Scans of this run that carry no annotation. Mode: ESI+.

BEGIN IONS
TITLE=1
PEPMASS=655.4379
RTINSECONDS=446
133.085 13
135.083 10
146.117 8
155.076 8
159.118 9
177.116 12
182.082 8
200.102 10
211.092 9
212.153 8
228.133 9
233.169 7
241.969 8
242.190 8
277.097 10
307.259 24
308.265 19
309.269 8
375.210 12
377.209 11
447.223 7
481.256 8
503.286 13
517.310 9
569.330 8
653.452 7
653.510 8
655.438 999
END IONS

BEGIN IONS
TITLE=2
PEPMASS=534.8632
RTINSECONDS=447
102.057 261
146.116 391
177.109 86
185.167 338
199.180 247
201.119 249
205.203 86
211.175 77
215.100 126
223.201 100
227.173 346
229.115 346
240.230 276
258.242 165
259.197 114
283.264 999
284.266 249
307.268 88
326.249 120
328.181 276
370.260 403
371.249 78
374.223 117
377.209 93
437.290 88
441.263 164
442.275 124
483.336 173
END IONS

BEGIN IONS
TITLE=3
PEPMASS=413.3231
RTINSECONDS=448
99.066 27
116.102 18
123.117 31
132.085 23
147.114 17
149.132 19
151.155 20
161.134 20
193.154 18
201.085 18
277.028 20
283.238 18
313.285 18
320.257 43
322.307 22
331.180 17
356.197 29
358.137 22
395.372 53
413.323 999
END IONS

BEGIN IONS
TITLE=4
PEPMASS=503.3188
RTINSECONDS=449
95.083 72
97.080 35
100.047 37
109.063 43
123.120 26
134.103 26
151.151 26
185.128 27
200.186 24
217.157 24
221.136 39
221.226 37
227.179 34
239.098 29
239.150 28
267.220 25
283.264 999
284.266 184
307.262 356
308.269 185
325.176 24
353.249 27
375.199 30
377.216 38
437.249 39
461.171 34
501.386 30
503.315 209
END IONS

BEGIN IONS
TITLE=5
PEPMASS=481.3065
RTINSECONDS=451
133.085 74
183.203 83
196.084 53
225.162 48
227.128 50
228.238 48
233.113 58
237.159 42
239.206 57
275.178 49
275.270 50
283.262 876
284.267 188
311.142 59
319.287 43
334.197 48
337.333 51
340.302 48
341.119 60
351.128 49
377.215 109
422.832 50
443.355 60
463.248 46
465.335 45
479.231 70
479.333 999
481.304 128
END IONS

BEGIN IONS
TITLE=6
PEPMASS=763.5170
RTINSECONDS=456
283.264 54
284.265 46
285.272 14
763.516 999
END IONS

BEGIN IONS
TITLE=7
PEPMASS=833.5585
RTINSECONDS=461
309.278 54
310.282 49
311.287 20
833.558 999
END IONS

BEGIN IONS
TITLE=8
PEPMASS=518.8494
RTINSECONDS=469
102.056 42
130.049 47
132.101 39
185.165 43
199.180 166
201.123 160
205.194 54
213.161 28
215.103 51
223.204 63
227.174 199
228.179 31
229.118 57
243.135 29
245.187 64
309.279 999
310.281 208
324.253 42
328.186 113
342.203 64
352.250 86
353.254 29
370.260 72
371.259 29
395.263 29
441.274 74
465.328 42
483.342 40
END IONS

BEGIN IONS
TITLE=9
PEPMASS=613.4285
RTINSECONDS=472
117.091 9
133.081 7
137.129 7
142.942 9
179.088 8
189.111 7
193.154 6
197.077 13
199.099 7
213.069 6
218.098 7
222.152 9
249.135 8
283.265 76
284.267 13
297.288 8
310.273 7
311.295 18
329.251 7
331.165 13
387.218 10
396.367 11
404.238 7
495.318 7
529.411 16
532.004 9
611.405 12
613.428 999
END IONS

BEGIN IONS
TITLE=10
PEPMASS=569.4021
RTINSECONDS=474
112.074 7
133.097 7
149.099 9
161.098 9
173.133 9
177.054 8
179.139 9
197.160 8
199.133 11
201.123 7
211.086 8
211.140 7
215.106 9
224.137 7
239.246 10
245.153 10
283.261 43
287.144 7
303.178 9
309.278 24
311.290 7
343.220 9
403.186 7
455.345 9
489.344 11
566.553 7
567.392 23
569.402 999
END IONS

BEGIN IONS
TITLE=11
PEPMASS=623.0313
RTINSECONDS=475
204.973 40
269.939 45
287.947 51
289.943 76
290.929 41
297.278 263
298.282 51
331.953 135
333.950 47
351.960 102
352.945 41
353.955 66
373.962 42
391.976 53
393.971 238
395.966 52
413.977 169
415.973 165
455.987 214
457.983 77
475.995 273
477.989 404
478.990 64
540.005 999
541.009 120
558.015 282
559.019 46
623.031 819
END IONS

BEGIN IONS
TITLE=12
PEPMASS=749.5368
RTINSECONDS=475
133.087 16
161.129 8
177.109 7
181.123 6
187.095 27
215.086 9
226.122 10
231.121 11
275.161 7
283.265 9
309.277 74
310.276 18
349.184 7
363.197 6
393.295 19
407.353 13
431.255 7
437.327 6
515.283 13
603.326 11
622.029 7
627.441 7
679.333 7
745.514 20
746.513 31
747.419 15
747.500 81
749.536 999
END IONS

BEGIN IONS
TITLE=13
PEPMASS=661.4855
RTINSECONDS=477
133.088 5
658.463 6
659.468 100
661.486 999
END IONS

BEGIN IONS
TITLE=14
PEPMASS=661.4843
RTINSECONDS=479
109.098 33
111.118 43
117.091 40
133.083 41
136.076 40
169.094 40
171.065 36
198.124 34
199.098 36
205.069 35
214.058 53
215.125 56
238.145 41
248.203 34
272.086 41
283.271 39
301.127 51
309.278 135
310.283 54
327.191 41
349.202 36
529.292 44
658.352 53
658.456 366
659.362 54
659.467 520
659.906 43
661.485 999
END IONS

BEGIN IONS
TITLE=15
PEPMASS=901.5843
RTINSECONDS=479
131.072 41
133.091 41
136.083 46
143.090 45
175.156 44
185.077 50
197.073 57
199.130 43
223.145 37
226.126 60
255.124 47
283.261 182
307.270 60
309.275 173
310.280 121
311.292 151
333.188 60
359.162 56
419.241 55
425.312 43
469.315 37
530.304 50
583.390 47
898.566 38
899.518 42
899.560 62
899.675 52
901.585 999
END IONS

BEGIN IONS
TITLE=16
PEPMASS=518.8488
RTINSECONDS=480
163.147 127
170.116 116
185.163 223
197.130 105
199.178 713
201.122 421
213.160 174
215.102 169
223.204 139
227.174 999
229.116 340
245.186 188
283.262 157
296.196 164
311.293 211
324.250 168
328.185 497
329.191 132
342.204 227
352.246 273
360.212 132
370.258 175
371.258 104
395.268 151
441.266 376
455.284 115
483.341 212
517.331 106
END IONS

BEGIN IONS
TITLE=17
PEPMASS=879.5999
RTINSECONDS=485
136.072 6
171.139 7
177.114 6
200.128 9
253.147 12
254.155 5
283.260 22
309.278 32
311.295 87
312.297 53
313.301 19
315.176 5
321.239 5
324.256 5
354.309 6
384.288 6
454.313 5
518.272 5
877.492 14
877.573 9
877.610 12
879.599 999
END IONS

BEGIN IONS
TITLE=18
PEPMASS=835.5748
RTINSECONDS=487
283.261 11
284.266 6
309.279 8
311.293 51
312.297 54
313.300 15
833.473 11
833.562 7
835.573 999
END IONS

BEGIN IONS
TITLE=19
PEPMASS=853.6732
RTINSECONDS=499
133.085 7
201.115 7
226.115 5
283.263 62
284.270 31
285.267 6
309.277 38
310.282 11
311.294 79
312.297 42
313.303 5
323.257 6
851.573 12
853.672 999
END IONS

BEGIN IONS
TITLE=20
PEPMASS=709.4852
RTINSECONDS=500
98.107 11
109.102 10
172.123 12
173.127 9
175.139 10
185.113 10
187.098 9
205.156 9
283.257 14
309.277 37
310.276 12
311.295 114
312.293 26
323.258 18
325.310 117
337.311 16
393.295 9
395.226 11
431.162 9
533.223 9
643.476 9
705.595 19
706.614 34
707.356 12
707.403 9
707.470 43
707.646 10
709.486 999
END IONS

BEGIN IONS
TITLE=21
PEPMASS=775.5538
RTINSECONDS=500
133.083 6
177.116 6
229.144 6
309.277 20
311.294 25
312.298 15
771.532 7
772.553 9
773.536 14
775.554 999
END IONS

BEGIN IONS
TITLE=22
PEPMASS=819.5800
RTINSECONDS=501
133.093 11
135.077 8
135.117 12
179.114 7
180.127 6
185.118 8
213.162 9
227.198 12
229.142 9
244.126 9
253.144 8
255.159 22
283.261 32
284.265 16
309.278 19
310.279 8
311.293 25
312.304 9
313.295 9
323.252 11
337.315 7
338.184 6
359.274 6
656.445 6
815.546 16
816.558 9
817.554 15
819.578 999
END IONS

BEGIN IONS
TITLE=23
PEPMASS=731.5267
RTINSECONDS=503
185.118 11
309.279 16
311.293 10
312.299 12
313.300 9
393.294 22
394.316 7
447.258 6
728.507 10
729.505 10
731.526 999
END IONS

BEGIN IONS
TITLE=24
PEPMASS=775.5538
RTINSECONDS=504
131.077 8
149.020 8
184.072 8
193.050 9
194.052 8
199.129 12
200.101 8
211.144 10
223.095 9
231.210 13
278.252 10
283.264 50
305.241 10
309.279 28
311.296 24
312.300 34
313.304 18
318.164 8
359.029 11
393.297 17
394.301 10
413.269 11
437.287 8
539.366 8
771.523 71
772.527 153
773.531 60
775.552 999
END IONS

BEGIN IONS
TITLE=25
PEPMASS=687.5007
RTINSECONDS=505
309.279 9
310.280 6
311.293 14
312.292 14
313.299 7
683.475 5
684.472 27
685.419 5
685.476 17
687.501 999
END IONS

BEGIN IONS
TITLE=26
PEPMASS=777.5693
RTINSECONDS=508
283.264 18
309.277 23
775.555 57
777.570 999
END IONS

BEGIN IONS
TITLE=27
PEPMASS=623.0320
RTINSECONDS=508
204.975 47
269.934 44
287.947 39
289.943 45
290.927 51
291.938 68
311.294 223
311.949 51
312.299 41
331.953 137
333.953 42
351.959 91
352.946 38
353.956 55
373.967 48
393.971 192
413.975 127
415.971 162
455.986 222
457.981 56
475.991 207
477.990 425
478.986 41
540.005 999
541.007 110
558.016 313
621.430 76
623.030 850
END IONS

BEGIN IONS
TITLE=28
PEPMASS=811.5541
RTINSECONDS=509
109.107 5
133.087 11
158.084 6
199.134 67
200.136 26
213.150 10
215.129 28
283.262 18
284.263 5
288.068 6
297.275 5
307.265 9
309.277 50
310.278 34
311.291 45
312.290 7
317.208 6
328.159 6
337.240 6
370.217 6
487.321 6
570.450 8
807.592 6
808.019 5
808.574 6
809.578 18
809.648 9
811.553 999
END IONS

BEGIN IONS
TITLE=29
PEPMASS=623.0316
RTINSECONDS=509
125.992 52
248.979 44
269.936 38
287.946 35
289.945 91
290.927 52
291.943 36
311.294 117
311.951 38
312.301 40
329.959 39
331.953 136
351.961 75
353.957 46
373.961 39
393.968 207
413.976 142
415.972 172
455.986 187
457.980 64
475.993 225
477.990 379
478.988 44
540.007 971
541.008 110
558.016 297
621.433 119
623.033 999
END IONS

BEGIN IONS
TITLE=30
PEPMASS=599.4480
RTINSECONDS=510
107.086 10
121.100 6
151.141 7
184.885 7
205.162 7
215.083 8
224.096 5
266.267 6
282.280 6
287.150 8
309.276 9
315.146 5
315.179 12
331.178 5
343.199 7
412.361 6
455.339 13
578.463 5
597.433 265
599.448 999
END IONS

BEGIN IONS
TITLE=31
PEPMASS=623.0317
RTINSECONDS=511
125.993 46
204.975 35
267.939 36
287.946 36
289.944 77
290.927 50
291.937 51
309.953 37
331.956 132
351.961 99
352.943 44
353.953 49
393.972 295
395.974 41
413.974 146
415.973 139
416.963 35
455.987 234
457.984 64
475.994 264
477.990 426
478.989 46
540.005 999
541.011 115
558.017 334
559.022 46
621.434 42
623.033 929
END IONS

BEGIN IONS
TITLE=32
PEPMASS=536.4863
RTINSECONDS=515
123.120 63
133.086 999
134.088 70
145.100 50
151.097 94
177.113 69
190.068 64
195.124 155
197.123 53
205.008 59
239.148 388
240.150 85
255.236 54
260.213 70
262.251 105
282.287 176
283.258 89
283.280 116
289.792 63
309.278 120
311.300 148
312.294 57
341.346 65
385.365 70
419.197 61
491.432 369
492.419 74
536.489 134
END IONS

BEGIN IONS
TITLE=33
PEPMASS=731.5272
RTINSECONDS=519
339.324 16
340.328 18
341.332 8
729.518 6
731.527 999
END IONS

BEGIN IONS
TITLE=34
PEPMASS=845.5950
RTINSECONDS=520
121.066 17
141.123 23
177.112 30
193.154 18
198.125 19
201.112 19
214.113 22
226.116 18
227.110 29
277.215 24
283.264 343
284.266 25
309.285 23
311.294 243
312.303 26
355.313 18
365.346 52
366.336 23
366.369 18
367.338 20
405.317 17
412.322 18
489.156 17
498.432 18
508.234 22
687.506 23
843.582 487
845.597 999
END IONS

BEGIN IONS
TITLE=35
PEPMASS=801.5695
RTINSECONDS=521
97.102 34
131.073 28
136.075 25
153.129 25
184.073 41
200.152 28
213.155 32
219.127 33
239.156 35
243.175 27
282.212 35
283.264 140
309.282 64
311.301 111
321.249 43
375.188 26
443.229 28
447.307 27
490.272 25
601.347 27
611.420 31
630.223 27
675.509 32
797.549 47
798.569 45
799.558 613
799.677 28
801.568 999
END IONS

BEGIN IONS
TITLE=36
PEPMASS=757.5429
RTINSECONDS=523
117.050 41
133.104 34
165.091 35
177.096 35
183.130 47
184.076 44
189.160 37
199.167 43
229.139 30
247.098 32
283.265 102
284.267 80
293.214 31
309.282 33
311.297 41
359.018 33
395.120 46
409.151 35
435.315 58
472.253 31
474.277 38
619.518 49
631.485 36
713.381 34
753.505 35
754.514 60
755.533 514
757.546 999
END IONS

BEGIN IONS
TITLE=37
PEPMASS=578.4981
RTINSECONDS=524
121.103 54
147.111 57
189.154 69
195.139 57
207.132 58
209.099 63
241.194 55
252.272 79
253.145 69
277.294 69
278.254 62
282.208 67
283.257 92
289.084 57
299.064 83
310.282 105
311.291 121
337.306 70
339.324 999
340.327 353
343.310 55
349.745 60
365.342 624
366.340 209
367.349 56
441.289 63
521.688 59
576.421 62
END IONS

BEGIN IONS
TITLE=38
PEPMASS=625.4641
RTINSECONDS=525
331.954 24
351.960 18
393.970 30
413.976 25
455.989 36
475.997 23
477.990 70
540.003 150
541.009 42
558.022 40
622.029 885
623.031 284
625.465 999
END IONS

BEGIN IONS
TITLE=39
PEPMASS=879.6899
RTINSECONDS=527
109.103 11
199.137 6
241.098 6
283.262 63
284.268 19
285.273 6
297.244 5
303.229 8
305.244 6
309.282 66
310.284 18
311.294 48
312.299 21
313.304 7
323.259 54
324.259 8
339.320 5
461.238 6
628.416 6
660.587 5
715.463 5
875.628 5
876.606 10
876.742 8
877.569 14
877.619 16
879.690 999
END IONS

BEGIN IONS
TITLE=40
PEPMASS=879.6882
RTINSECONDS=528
111.119 8
157.118 13
160.102 6
185.150 7
200.100 6
200.136 8
233.144 6
259.210 11
279.238 7
283.265 87
306.257 7
309.278 78
310.287 22
311.292 38
312.297 45
313.307 12
319.223 9
321.240 7
323.257 41
324.264 16
338.319 6
391.252 6
468.359 7
549.771 6
679.611 7
876.738 12
877.620 21
879.688 999
END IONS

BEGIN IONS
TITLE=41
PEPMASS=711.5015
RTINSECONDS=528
125.094 50
126.079 58
139.088 50
159.116 50
186.160 46
228.215 45
249.140 45
283.268 134
284.277 53
309.279 289
310.288 55
311.302 46
321.250 43
323.253 61
357.218 46
365.342 138
379.281 41
423.350 40
441.302 51
496.276 45
543.282 43
567.399 53
613.431 43
614.475 50
645.531 50
708.516 61
709.499 155
711.497 999
END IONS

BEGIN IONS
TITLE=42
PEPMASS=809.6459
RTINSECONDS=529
199.133 61
200.137 9
283.263 26
284.267 14
309.281 13
311.292 65
312.298 24
807.551 9
807.613 6
809.646 999
END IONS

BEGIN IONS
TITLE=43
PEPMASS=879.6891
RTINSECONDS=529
107.088 7
158.122 5
169.045 5
177.110 8
182.131 6
193.113 5
199.131 28
227.196 8
228.098 6
268.814 7
276.233 7
280.044 5
283.263 22
284.264 9
309.279 46
310.282 37
311.290 52
312.297 47
313.296 9
321.248 7
323.258 10
337.310 18
573.367 7
596.332 6
711.495 6
876.725 6
877.617 117
879.686 999
END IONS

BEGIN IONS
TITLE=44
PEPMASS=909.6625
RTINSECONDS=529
153.101 13
209.160 18
227.118 14
230.112 20
230.187 14
261.221 13
283.191 13
284.269 19
309.279 148
310.282 74
311.291 18
321.268 13
323.255 53
324.260 43
401.341 16
408.308 13
448.224 15
483.366 13
596.428 13
656.452 21
783.519 17
905.647 29
905.710 63
906.712 60
907.637 49
907.710 25
907.764 17
909.663 999
END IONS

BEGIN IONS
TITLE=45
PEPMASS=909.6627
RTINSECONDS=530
110.067 19
111.080 36
115.082 21
141.078 17
177.089 17
195.132 20
211.095 29
278.222 18
281.257 17
283.268 32
284.270 21
306.979 20
309.276 88
310.284 54
311.285 20
311.310 18
323.260 99
324.259 39
327.066 17
656.444 24
657.461 20
795.414 17
905.711 86
906.700 104
907.649 105
907.717 71
907.776 23
909.665 999
END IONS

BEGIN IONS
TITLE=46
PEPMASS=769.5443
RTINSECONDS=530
118.091 21
133.088 26
157.123 19
164.095 18
184.890 15
199.134 27
211.093 19
217.198 15
260.234 36
261.214 15
262.248 17
283.266 25
307.265 23
309.277 87
310.284 15
311.295 38
312.304 31
324.258 21
396.367 16
510.485 18
590.557 17
603.482 17
633.379 18
765.618 30
766.551 17
766.624 25
767.527 107
769.541 999
END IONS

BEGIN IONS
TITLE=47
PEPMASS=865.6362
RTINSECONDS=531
117.093 17
136.078 16
159.106 17
169.122 22
227.097 15
259.113 19
284.262 21
287.152 18
299.279 15
309.280 119
310.285 23
311.288 31
321.255 17
322.246 14
323.258 97
324.263 42
417.214 18
453.171 15
531.311 18
551.382 14
612.425 16
644.403 16
826.945 14
861.609 14
862.602 14
862.661 19
863.622 25
865.639 999
END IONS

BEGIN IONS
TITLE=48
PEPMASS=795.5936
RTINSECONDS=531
117.091 42
136.071 40
157.163 42
162.916 52
175.107 35
184.889 46
211.094 99
230.112 36
239.124 35
259.121 37
260.237 36
279.232 36
283.265 71
284.812 51
309.291 69
310.285 53
323.292 40
324.272 39
461.281 45
477.327 45
497.351 42
499.346 48
524.360 36
602.424 51
629.348 48
792.576 54
793.577 117
795.599 999
END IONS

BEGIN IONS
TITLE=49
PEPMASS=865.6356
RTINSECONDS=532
159.107 23
171.129 23
175.114 23
185.159 25
188.070 24
243.103 22
277.212 23
279.238 29
283.260 47
287.154 25
298.176 27
307.273 25
309.278 204
311.281 23
315.179 23
319.207 23
323.255 66
339.330 23
583.364 23
612.435 22
634.572 22
734.311 24
806.492 22
861.596 33
861.640 35
862.612 63
863.625 119
865.637 999
END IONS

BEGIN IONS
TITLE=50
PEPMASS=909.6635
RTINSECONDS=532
95.090 76
121.105 80
133.091 63
169.083 70
169.128 65
171.136 76
243.117 66
244.126 79
257.142 100
285.132 85
297.177 69
309.283 328
310.279 174
311.293 181
323.260 122
324.269 178
416.210 67
571.345 70
656.448 191
671.439 70
765.522 67
899.978 70
905.697 239
905.724 240
906.713 385
907.642 317
907.680 360
909.664 999
END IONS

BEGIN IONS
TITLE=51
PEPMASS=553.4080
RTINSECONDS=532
109.097 59
114.106 77
135.114 59
138.088 129
156.102 94
159.035 66
164.030 56
165.127 82
166.132 64
179.170 62
183.136 83
191.108 62
193.157 53
201.161 56
251.088 57
254.251 60
256.261 56
282.294 52
283.271 137
309.281 153
311.287 80
415.315 57
425.349 90
426.362 80
550.630 172
551.435 183
551.630 280
553.408 999
END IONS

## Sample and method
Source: Actinomycetes
Preparation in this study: Actinomycete culture extracts (ethyl acetate, DCM/MeOH and other fractions); UltiMate 3000 UPLC with Bruker Maxis Q-TOF, ESI.
Data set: T ISH SEVEN STRAIN MODELLING
